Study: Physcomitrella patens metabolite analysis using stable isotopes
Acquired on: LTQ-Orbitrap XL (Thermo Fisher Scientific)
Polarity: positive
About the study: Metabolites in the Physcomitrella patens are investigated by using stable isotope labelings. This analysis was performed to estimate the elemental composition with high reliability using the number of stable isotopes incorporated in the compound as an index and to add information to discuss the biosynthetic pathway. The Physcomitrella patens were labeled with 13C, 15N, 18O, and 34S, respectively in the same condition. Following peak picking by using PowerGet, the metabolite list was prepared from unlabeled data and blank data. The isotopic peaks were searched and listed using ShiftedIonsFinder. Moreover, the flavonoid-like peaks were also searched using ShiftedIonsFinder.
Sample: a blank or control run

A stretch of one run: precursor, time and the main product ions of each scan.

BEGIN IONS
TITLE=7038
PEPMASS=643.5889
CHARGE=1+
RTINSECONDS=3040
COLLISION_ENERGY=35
625.985 62
625.146 61
612.157 31
607.460 49
597.021 40
593.651 26
501.176 27
445.923 35
372.036 100
371.000 66
356.079 64
355.210 64
282.280 29
223.932 54
END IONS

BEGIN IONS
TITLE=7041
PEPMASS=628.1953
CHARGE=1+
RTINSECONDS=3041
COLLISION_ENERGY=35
610.261 41
609.265 23
592.841 70
591.645 18
582.549 14
564.329 15
444.936 45
392.808 26
375.035 38
374.172 21
373.270 13
371.066 100
355.108 38
223.128 43
END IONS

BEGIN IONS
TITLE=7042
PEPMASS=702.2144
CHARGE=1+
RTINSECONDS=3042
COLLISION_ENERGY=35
685.194 21
684.336 21
683.453 42
666.751 43
665.904 28
641.573 16
444.935 98
429.065 100
370.988 47
355.141 28
341.020 20
281.296 21
223.178 29
207.100 13
END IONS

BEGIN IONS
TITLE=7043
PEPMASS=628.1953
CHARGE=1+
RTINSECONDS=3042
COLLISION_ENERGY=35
611.368 97
610.394 55
593.505 100
446.097 64
445.203 34
376.119 29
374.974 26
371.922 98
370.881 63
356.131 25
355.072 35
224.123 26
223.121 39
206.963 33
END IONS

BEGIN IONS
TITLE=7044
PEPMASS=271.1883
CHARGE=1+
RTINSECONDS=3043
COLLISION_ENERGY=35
269.070 7
257.273 7
253.185 100
243.105 5
241.027 7
235.026 9
229.126 8
225.072 18
213.196 9
211.207 14
201.030 11
175.225 8
159.210 6
127.130 5
END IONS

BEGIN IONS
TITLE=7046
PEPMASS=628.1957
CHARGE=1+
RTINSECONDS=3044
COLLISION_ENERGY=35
611.264 9
610.172 16
609.110 23
592.584 57
591.308 9
563.160 7
444.988 38
375.293 10
374.256 17
373.251 9
370.982 100
355.186 19
223.151 35
207.121 21
END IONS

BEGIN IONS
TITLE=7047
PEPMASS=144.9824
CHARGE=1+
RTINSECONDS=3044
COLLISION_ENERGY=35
103.985 100
END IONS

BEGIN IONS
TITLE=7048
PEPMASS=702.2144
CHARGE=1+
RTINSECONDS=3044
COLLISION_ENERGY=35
685.281 27
684.442 23
683.465 25
667.015 25
666.242 59
641.884 17
445.023 73
429.006 100
371.027 74
355.038 32
296.825 14
281.192 15
267.056 17
223.214 15
END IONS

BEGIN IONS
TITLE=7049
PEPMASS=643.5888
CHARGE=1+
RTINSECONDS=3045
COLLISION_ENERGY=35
625.986 60
625.114 52
607.704 41
598.168 24
597.126 34
585.402 30
461.344 23
446.065 21
445.073 29
371.886 100
371.116 59
356.016 35
224.205 25
223.145 30
END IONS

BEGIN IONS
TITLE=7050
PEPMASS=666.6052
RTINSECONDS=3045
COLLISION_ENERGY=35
649.499 54
648.429 93
635.266 35
631.347 16
620.544 20
616.124 12
613.233 13
608.992 30
607.769 12
606.211 56
603.329 33
602.705 14
354.394 12
311.365 100
END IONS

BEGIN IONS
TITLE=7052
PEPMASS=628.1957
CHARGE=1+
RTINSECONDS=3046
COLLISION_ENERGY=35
610.316 14
609.450 14
608.655 12
592.713 48
591.701 8
444.916 36
375.260 9
374.251 22
373.295 11
370.982 100
355.177 21
223.015 31
207.110 22
191.062 7
END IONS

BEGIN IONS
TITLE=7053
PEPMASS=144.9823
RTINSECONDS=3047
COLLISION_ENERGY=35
103.893 100
END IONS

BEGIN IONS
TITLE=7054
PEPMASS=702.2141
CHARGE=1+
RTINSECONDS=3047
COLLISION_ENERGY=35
685.030 30
684.043 20
683.246 35
666.727 45
666.097 22
518.947 14
444.997 89
428.955 100
371.014 66
355.081 36
341.092 20
297.009 15
281.187 13
223.058 16
END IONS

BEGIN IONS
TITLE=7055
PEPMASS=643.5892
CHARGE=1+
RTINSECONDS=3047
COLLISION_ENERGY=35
626.237 68
625.447 100
606.414 27
598.637 33
593.779 44
555.183 31
528.622 30
445.901 49
408.401 26
372.036 50
371.234 82
356.151 97
311.292 27
224.112 24
END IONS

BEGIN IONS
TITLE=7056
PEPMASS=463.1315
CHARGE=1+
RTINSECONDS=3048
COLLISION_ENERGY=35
445.259 100
444.530 35
435.321 7
427.266 8
403.341 12
389.278 8
333.351 7
209.166 13
208.086 12
207.045 31
195.052 8
194.036 16
193.088 25
191.979 7
END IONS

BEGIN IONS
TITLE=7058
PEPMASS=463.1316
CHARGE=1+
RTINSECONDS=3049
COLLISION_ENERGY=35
446.226 4
444.982 100
444.322 10
443.334 5
427.147 5
417.197 4
371.012 52
296.921 27
281.113 4
223.144 20
207.196 8
193.051 11
166.922 8
149.044 11
END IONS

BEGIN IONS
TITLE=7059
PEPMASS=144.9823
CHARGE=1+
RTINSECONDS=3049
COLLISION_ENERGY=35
103.903 100
END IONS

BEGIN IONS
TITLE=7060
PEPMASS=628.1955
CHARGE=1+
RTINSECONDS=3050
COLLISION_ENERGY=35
610.341 29
609.463 27
592.840 27
592.218 19
582.393 15
564.569 14
445.004 43
393.137 19
375.227 51
374.419 31
370.947 100
355.042 22
223.126 23
207.190 13
END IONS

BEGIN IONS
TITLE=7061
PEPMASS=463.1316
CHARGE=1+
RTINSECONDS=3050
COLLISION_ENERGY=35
446.312 72
445.397 100
432.906 16
427.415 14
421.399 13
419.257 18
405.314 22
403.041 16
401.197 14
209.173 47
195.015 25
194.138 15
193.153 10
149.115 11
END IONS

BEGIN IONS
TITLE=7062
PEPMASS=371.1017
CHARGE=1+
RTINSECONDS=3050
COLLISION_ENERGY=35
355.074 100
353.196 2
END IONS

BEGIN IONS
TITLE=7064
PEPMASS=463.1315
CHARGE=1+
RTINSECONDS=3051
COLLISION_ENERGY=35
445.989 3
444.872 100
443.339 3
417.260 2
370.964 48
297.007 26
281.058 3
223.049 21
209.108 2
207.053 6
193.075 6
167.036 7
148.994 12
133.026 2
END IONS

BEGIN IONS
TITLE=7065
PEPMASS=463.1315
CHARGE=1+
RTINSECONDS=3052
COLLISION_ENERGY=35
447.395 8
446.243 100
445.371 99
432.984 9
428.733 15
427.290 21
406.274 9
401.246 10
389.460 9
375.346 10
209.201 23
207.091 10
195.188 18
193.138 12
END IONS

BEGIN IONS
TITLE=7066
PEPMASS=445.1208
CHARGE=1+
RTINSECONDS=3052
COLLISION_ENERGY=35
428.970 100
427.058 2
341.079 10
END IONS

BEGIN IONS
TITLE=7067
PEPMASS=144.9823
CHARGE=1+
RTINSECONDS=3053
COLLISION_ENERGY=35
103.939 100
END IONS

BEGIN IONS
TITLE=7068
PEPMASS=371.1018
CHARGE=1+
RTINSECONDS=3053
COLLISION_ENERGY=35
355.079 100
353.172 2
END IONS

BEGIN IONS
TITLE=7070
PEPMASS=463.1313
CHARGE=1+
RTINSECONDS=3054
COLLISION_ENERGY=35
444.981 100
444.320 9
443.268 3
426.956 3
417.145 2
370.946 54
297.131 26
281.126 3
223.012 22
209.097 2
207.053 7
193.128 6
166.867 9
149.124 11
END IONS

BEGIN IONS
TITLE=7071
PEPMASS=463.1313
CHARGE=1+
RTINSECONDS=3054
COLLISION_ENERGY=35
445.796 100
445.092 13
429.047 7
428.280 6
417.314 19
405.202 9
403.261 10
401.394 9
389.778 6
363.332 11
333.045 9
269.194 6
195.245 11
171.088 12
END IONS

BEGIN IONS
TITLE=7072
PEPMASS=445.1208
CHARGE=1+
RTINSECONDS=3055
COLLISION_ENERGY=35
429.034 100
427.369 1
341.096 9
END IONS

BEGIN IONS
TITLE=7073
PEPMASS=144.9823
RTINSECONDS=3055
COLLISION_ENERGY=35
103.895 100
END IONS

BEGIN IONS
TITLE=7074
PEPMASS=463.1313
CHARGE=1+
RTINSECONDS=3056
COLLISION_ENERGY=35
447.908 4
447.057 100
446.173 11
429.501 4
419.319 11
405.337 11
400.901 4
377.341 4
373.150 4
283.244 9
282.221 4
210.163 5
195.110 4
171.124 6
END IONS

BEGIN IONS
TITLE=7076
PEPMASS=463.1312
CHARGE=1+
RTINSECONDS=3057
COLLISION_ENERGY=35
446.063 4
444.999 100
444.366 25
443.258 5
426.979 5
398.947 5
370.993 58
296.930 31
223.144 23
209.096 3
207.225 11
193.008 13
166.968 9
149.088 14
END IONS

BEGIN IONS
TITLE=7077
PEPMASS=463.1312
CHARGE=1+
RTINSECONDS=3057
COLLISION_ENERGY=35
446.181 70
445.290 100
429.250 11
419.236 14
405.382 18
403.842 24
291.240 7
277.825 9
254.945 8
210.029 8
209.036 23
195.228 15
194.094 11
193.082 17
END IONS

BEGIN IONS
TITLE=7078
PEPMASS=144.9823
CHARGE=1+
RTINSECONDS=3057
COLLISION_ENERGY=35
103.854 100
END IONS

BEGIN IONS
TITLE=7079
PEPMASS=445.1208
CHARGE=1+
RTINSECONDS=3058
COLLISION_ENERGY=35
429.023 100
427.170 3
399.200 1
388.277 1
381.141 1
341.019 8
END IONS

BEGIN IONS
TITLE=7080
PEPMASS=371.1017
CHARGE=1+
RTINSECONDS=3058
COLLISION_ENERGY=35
355.089 100
353.216 4
352.396 3
350.336 1
324.956 1
301.042 1
END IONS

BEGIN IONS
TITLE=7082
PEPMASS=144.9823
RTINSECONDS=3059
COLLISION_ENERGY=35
127.159 1
105.025 3
103.896 100
99.993 3
89.038 1
END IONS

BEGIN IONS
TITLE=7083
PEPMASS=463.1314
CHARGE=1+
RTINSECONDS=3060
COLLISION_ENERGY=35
445.311 100
427.265 10
404.941 10
403.299 19
399.010 9
394.983 9
371.075 10
223.102 6
209.192 14
208.128 23
206.846 15
195.175 14
194.013 16
193.110 31
END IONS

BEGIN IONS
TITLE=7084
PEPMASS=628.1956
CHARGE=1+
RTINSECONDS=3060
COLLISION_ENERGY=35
610.521 39
609.436 37
592.635 24
591.587 12
444.965 22
392.997 24
392.142 11
376.306 11
375.364 48
374.274 34
371.074 100
355.133 37
223.166 31
207.140 13
END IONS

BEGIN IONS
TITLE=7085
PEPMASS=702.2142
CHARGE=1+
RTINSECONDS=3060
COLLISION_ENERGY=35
685.272 17
684.346 19
683.295 36
666.726 52
666.001 34
641.554 11
444.987 100
429.030 92
370.998 60
355.046 20
341.086 19
281.154 30
267.112 12
223.179 15
END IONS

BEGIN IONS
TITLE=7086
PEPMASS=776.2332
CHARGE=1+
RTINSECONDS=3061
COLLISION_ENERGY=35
759.507 21
758.761 20
757.665 20
740.823 60
740.103 70
715.634 27
502.787 100
445.096 63
429.080 70
370.953 41
355.161 52
341.188 21
281.164 72
267.014 19
END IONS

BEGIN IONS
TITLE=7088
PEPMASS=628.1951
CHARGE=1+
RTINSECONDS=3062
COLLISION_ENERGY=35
610.926 13
610.127 16
609.143 21
592.821 41
592.002 11
444.912 37
391.953 8
375.351 9
374.212 25
373.245 11
371.022 100
355.089 21
223.136 41
207.026 21
END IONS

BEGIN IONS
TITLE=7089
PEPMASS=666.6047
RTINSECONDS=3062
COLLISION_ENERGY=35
649.288 84
648.254 100
635.461 24
634.328 20
625.351 47
620.454 34
610.493 67
603.271 27
589.318 29
584.811 21
554.070 33
477.332 22
392.376 19
381.684 22
END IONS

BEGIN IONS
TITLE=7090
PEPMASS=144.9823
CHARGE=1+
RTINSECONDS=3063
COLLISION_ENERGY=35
103.874 100
END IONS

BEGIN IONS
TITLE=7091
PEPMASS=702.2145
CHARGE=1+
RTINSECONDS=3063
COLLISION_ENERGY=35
685.433 16
684.447 23
683.382 71
666.582 80
641.458 13
445.044 100
429.047 76
370.995 50
355.135 28
341.113 14
297.059 21
267.021 15
223.234 19
207.061 12
END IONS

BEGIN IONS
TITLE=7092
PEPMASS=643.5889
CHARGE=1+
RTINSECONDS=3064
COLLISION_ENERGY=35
626.020 44
625.220 100
607.985 39
597.222 20
593.931 24
583.526 29
580.232 20
545.017 21
445.876 38
371.923 81
370.867 39
356.129 30
355.255 21
223.217 33
END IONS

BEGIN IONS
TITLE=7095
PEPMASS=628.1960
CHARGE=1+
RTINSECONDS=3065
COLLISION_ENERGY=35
610.970 23
609.626 42
592.829 44
592.213 20
564.067 15
445.014 42
393.067 28
392.087 15
375.240 67
374.244 38
370.906 100
355.176 43
223.206 25
207.104 17
END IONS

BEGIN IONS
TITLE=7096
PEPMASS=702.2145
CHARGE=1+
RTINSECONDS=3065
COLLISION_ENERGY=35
684.141 29
683.509 39
682.898 14
666.597 82
665.928 15
444.885 100
431.212 16
429.074 86
370.914 60
355.107 43
297.034 14
281.123 21
267.167 24
223.153 14
END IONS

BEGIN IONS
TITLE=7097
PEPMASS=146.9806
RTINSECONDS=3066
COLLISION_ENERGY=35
124.057 1
119.062 2
105.907 100
END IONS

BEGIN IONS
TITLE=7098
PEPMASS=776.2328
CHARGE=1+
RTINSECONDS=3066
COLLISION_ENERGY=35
758.551 41
757.658 30
740.622 82
739.627 33
734.161 19
717.518 18
518.867 22
502.844 84
445.033 53
428.951 99
371.034 31
355.064 51
297.041 21
281.141 100
END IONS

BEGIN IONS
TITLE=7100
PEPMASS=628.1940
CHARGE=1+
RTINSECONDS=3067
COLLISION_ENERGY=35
610.272 18
609.221 20
592.753 47
592.093 7
581.276 7
444.919 35
391.939 13
375.282 11
374.247 23
373.184 14
370.978 100
355.087 23
223.144 39
207.070 17
END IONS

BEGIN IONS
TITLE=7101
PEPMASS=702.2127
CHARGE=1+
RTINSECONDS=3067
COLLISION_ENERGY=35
684.084 51
683.297 55
666.771 63
666.038 25
665.386 14
543.444 11
444.985 79
429.102 100
371.006 52
355.174 34
341.074 14
296.956 18
281.084 25
267.036 11
END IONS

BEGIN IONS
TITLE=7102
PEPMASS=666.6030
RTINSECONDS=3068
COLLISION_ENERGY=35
649.191 93
648.298 100
631.138 48
630.202 42
621.452 44
620.453 34
617.435 42
610.362 35
606.510 33
603.350 64
599.496 32
585.923 27
585.280 61
324.972 40
END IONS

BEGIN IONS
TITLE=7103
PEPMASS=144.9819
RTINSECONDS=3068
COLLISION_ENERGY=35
103.968 100
END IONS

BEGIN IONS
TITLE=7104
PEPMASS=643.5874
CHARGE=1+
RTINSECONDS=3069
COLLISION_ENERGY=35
625.561 64
608.044 26
606.991 27
598.073 25
597.157 46
585.559 22
583.809 21
580.393 35
445.827 31
372.137 100
371.240 48
356.316 68
355.159 38
223.056 27
END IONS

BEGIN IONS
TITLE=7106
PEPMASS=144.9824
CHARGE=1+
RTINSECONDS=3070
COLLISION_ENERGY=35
105.008 2
103.910 100
100.046 2
END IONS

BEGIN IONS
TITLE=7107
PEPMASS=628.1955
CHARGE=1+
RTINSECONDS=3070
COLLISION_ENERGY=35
610.743 13
609.986 27
609.209 19
592.626 33
444.872 23
392.942 30
392.005 10
375.282 50
374.320 27
373.280 15
370.985 100
355.235 29
223.203 24
207.164 15
END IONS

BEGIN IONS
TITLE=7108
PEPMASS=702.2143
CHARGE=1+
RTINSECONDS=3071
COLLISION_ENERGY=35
685.103 24
684.250 32
683.298 43
666.579 100
665.630 35
643.451 14
503.353 21
444.845 99
428.974 93
370.915 62
355.184 62
281.042 19
267.207 13
249.148 14
END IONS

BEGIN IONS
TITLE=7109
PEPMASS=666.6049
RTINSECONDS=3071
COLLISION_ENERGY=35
649.296 17
648.529 100
642.746 15
635.612 20
630.327 26
621.246 18
617.717 15
617.095 23
608.545 15
603.848 22
603.164 15
589.528 21
584.860 19
311.303 68
END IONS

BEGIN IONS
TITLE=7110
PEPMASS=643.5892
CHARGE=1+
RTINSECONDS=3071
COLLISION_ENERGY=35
626.206 42
625.403 100
607.651 60
597.223 30
593.608 22
580.038 42
557.842 34
445.999 41
444.935 48
437.399 23
430.233 22
371.920 91
370.945 48
356.122 76
END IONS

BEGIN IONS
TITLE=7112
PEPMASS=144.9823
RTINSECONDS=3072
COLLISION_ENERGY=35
105.052 3
103.916 100
99.901 2
END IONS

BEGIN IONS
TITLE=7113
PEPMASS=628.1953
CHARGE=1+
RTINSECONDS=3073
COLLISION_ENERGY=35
611.322 16
610.275 40
609.395 39
593.022 25
592.293 24
445.039 35
392.945 34
376.348 15
375.276 60
374.348 39
373.386 23
371.055 100
355.080 60
223.100 40
END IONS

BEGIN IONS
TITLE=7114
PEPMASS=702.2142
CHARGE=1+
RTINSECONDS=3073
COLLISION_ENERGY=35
684.345 18
683.556 43
666.536 85
648.009 13
643.451 12
502.954 17
444.959 73
429.091 100
371.032 73
354.949 32
341.155 15
281.071 22
267.198 15
223.080 12
END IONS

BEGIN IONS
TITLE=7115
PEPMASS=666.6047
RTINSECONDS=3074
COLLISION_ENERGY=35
649.495 19
648.430 100
635.198 22
630.957 46
625.532 23
620.716 20
612.736 19
610.598 24
606.428 20
603.350 29
432.177 18
336.394 18
311.285 61
297.270 23
END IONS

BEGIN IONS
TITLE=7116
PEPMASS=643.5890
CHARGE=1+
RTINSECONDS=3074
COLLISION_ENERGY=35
626.156 29
625.210 56
608.085 42
598.023 16
597.034 21
594.098 17
585.272 22
558.774 26
555.240 23
445.960 32
372.059 100
371.102 46
356.100 77
354.973 24
END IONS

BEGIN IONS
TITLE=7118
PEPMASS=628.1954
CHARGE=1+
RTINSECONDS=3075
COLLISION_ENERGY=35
611.195 10
610.117 17
609.243 17
592.831 46
591.978 8
444.941 38
392.031 9
375.284 9
374.244 24
373.236 14
371.025 100
355.107 17
223.051 33
207.048 19
END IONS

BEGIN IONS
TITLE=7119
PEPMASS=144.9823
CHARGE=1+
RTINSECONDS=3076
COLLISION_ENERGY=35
103.899 100
END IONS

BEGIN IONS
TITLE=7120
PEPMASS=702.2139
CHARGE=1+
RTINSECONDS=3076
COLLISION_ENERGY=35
685.291 14
684.376 40
683.416 48
666.704 66
666.048 58
445.002 100
429.139 73
370.881 58
355.182 51
341.167 19
296.934 13
281.136 27
267.048 21
223.016 17
END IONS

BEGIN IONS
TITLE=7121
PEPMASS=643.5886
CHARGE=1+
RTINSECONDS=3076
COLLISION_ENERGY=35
626.393 21
625.389 100
611.362 14
594.053 19
580.108 14
569.248 13
487.734 18
446.018 22
445.041 16
372.060 74
371.044 52
356.177 39
355.239 23
267.187 16
END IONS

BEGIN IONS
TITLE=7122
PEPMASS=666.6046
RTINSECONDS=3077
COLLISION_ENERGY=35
649.467 35
648.614 100
647.928 25
635.256 53
631.237 26
621.143 48
620.311 26
617.448 45
610.433 31
607.875 33
606.310 34
603.454 39
585.683 39
520.294 31
END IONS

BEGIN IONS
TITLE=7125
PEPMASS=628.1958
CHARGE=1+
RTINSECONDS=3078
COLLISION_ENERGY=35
611.305 11
610.112 25
609.196 18
592.414 33
564.293 11
445.098 29
392.780 15
375.297 59
374.286 18
370.996 100
355.102 24
223.012 20
207.069 10
190.874 10
END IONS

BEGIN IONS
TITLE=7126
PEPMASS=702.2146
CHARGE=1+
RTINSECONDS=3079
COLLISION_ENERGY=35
684.766 25
683.952 26
683.217 28
666.706 65
665.889 28
643.289 15
503.235 16
444.999 92
429.102 100
371.059 46
355.196 24
341.180 16
281.223 28
266.936 20
END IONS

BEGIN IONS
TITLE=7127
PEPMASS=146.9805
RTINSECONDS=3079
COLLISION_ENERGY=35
119.112 3
105.925 100
END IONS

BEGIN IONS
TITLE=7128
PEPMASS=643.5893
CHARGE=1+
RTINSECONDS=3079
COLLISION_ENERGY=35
626.374 43
625.530 95
624.902 39
606.941 26
597.173 32
577.137 33
562.416 31
513.301 34
445.229 59
372.068 100
370.908 35
356.291 60
355.124 40
313.981 20
END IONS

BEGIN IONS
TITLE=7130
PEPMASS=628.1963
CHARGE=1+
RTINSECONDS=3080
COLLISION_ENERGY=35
611.258 11
610.153 17
609.185 20
592.990 34
592.321 14
591.541 13
445.001 50
375.224 15
374.253 28
373.299 18
370.993 100
355.147 17
223.122 48
207.070 17
END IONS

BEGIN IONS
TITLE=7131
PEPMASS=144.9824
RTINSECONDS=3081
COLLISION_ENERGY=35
103.909 100
END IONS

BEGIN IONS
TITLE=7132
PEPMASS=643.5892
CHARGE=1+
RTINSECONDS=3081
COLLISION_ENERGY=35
625.552 93
607.761 49
597.913 27
597.006 37
585.590 29
583.097 33
455.540 26
445.981 42
430.202 27
372.820 24
371.951 100
371.026 41
356.065 69
355.116 25
END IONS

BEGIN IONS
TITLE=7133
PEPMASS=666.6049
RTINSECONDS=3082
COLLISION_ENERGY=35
649.180 21
648.329 100
635.374 22
631.156 20
625.483 20
620.445 37
617.470 35
610.293 34
605.194 16
603.432 17
599.333 17
567.489 21
480.507 16
311.344 31
END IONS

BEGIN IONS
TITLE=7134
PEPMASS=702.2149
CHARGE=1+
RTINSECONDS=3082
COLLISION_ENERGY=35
684.472 26
683.510 42
666.587 60
665.863 12
643.671 11
447.064 10
444.951 100
429.008 74
370.942 47
355.067 28
341.140 20
281.142 17
267.137 11
223.122 11
END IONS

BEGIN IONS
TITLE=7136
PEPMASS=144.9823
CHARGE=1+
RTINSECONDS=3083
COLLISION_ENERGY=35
104.899 3
103.923 100
99.972 2
END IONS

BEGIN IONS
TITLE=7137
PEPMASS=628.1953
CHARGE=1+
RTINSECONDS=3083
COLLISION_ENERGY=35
610.994 33
609.837 68
592.955 29
592.181 35
582.153 22
564.290 18
444.988 78
392.381 20
375.204 69
374.333 44
373.294 27
370.923 100
355.181 43
223.070 39
END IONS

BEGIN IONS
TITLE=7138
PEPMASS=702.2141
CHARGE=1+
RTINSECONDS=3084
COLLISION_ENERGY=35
684.069 30
683.263 46
666.629 50
665.948 25
503.168 15
444.954 100
429.032 86
371.016 53
355.218 23
341.007 16
296.850 13
281.125 21
267.102 12
223.156 19
END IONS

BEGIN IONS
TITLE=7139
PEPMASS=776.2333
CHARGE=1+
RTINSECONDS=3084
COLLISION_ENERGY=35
759.583 43
758.362 39
757.470 29
740.423 100
733.826 19
729.558 18
687.697 19
518.897 21
502.995 98
444.939 25
429.050 50
371.099 43
355.085 42
281.057 81
END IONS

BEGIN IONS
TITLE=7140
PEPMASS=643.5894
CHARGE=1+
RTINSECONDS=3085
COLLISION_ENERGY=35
626.014 73
625.173 93
597.279 76
593.765 32
569.441 37
483.488 27
479.735 34
459.339 25
446.122 42
399.238 36
372.173 50
371.156 100
355.982 41
355.218 41
END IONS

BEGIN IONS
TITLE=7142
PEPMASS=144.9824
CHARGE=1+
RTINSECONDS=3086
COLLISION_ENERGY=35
104.928 2
103.881 100
100.105 2
END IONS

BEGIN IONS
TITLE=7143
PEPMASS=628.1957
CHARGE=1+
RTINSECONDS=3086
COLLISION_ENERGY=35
610.367 23
609.510 46
592.665 52
579.343 14
564.252 14
444.870 42
393.008 21
392.260 21
375.386 58
374.426 34
370.963 100
355.047 27
223.201 25
207.102 16
END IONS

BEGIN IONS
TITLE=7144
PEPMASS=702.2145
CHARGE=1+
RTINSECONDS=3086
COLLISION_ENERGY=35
683.753 41
683.145 34
666.577 80
665.846 28
518.867 20
444.878 77
429.003 100
371.100 55
355.018 32
341.132 28
297.021 22
281.135 26
223.078 17
206.982 18
END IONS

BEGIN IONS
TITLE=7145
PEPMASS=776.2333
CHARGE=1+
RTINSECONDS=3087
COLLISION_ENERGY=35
759.433 42
758.367 15
757.405 31
741.182 37
740.339 55
734.141 15
729.506 34
521.325 24
503.027 100
444.959 15
428.953 45
370.998 30
355.089 20
281.080 49
END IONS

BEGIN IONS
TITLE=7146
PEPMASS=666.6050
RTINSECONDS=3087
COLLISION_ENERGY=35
649.364 56
648.474 100
635.140 27
631.574 20
630.600 32
620.705 23
617.326 24
610.461 21
606.521 28
603.568 37
599.294 20
579.394 17
560.820 28
311.245 33
END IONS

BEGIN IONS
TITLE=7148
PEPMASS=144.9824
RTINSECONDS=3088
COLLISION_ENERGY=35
104.939 2
103.948 100
100.005 1
END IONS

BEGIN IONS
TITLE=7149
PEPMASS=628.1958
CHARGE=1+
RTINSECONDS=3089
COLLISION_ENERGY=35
610.677 35
609.987 31
609.360 32
593.055 25
592.436 59
445.052 41
393.083 14
392.344 15
375.331 73
374.266 50
370.973 100
354.993 43
223.104 51
207.111 15
END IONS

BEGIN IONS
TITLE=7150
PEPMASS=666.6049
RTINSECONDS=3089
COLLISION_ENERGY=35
649.459 100
648.231 77
635.501 32
630.969 49
625.466 24
621.280 26
620.343 21
617.190 24
610.187 20
608.331 32
606.661 35
589.698 20
413.370 21
381.378 19
END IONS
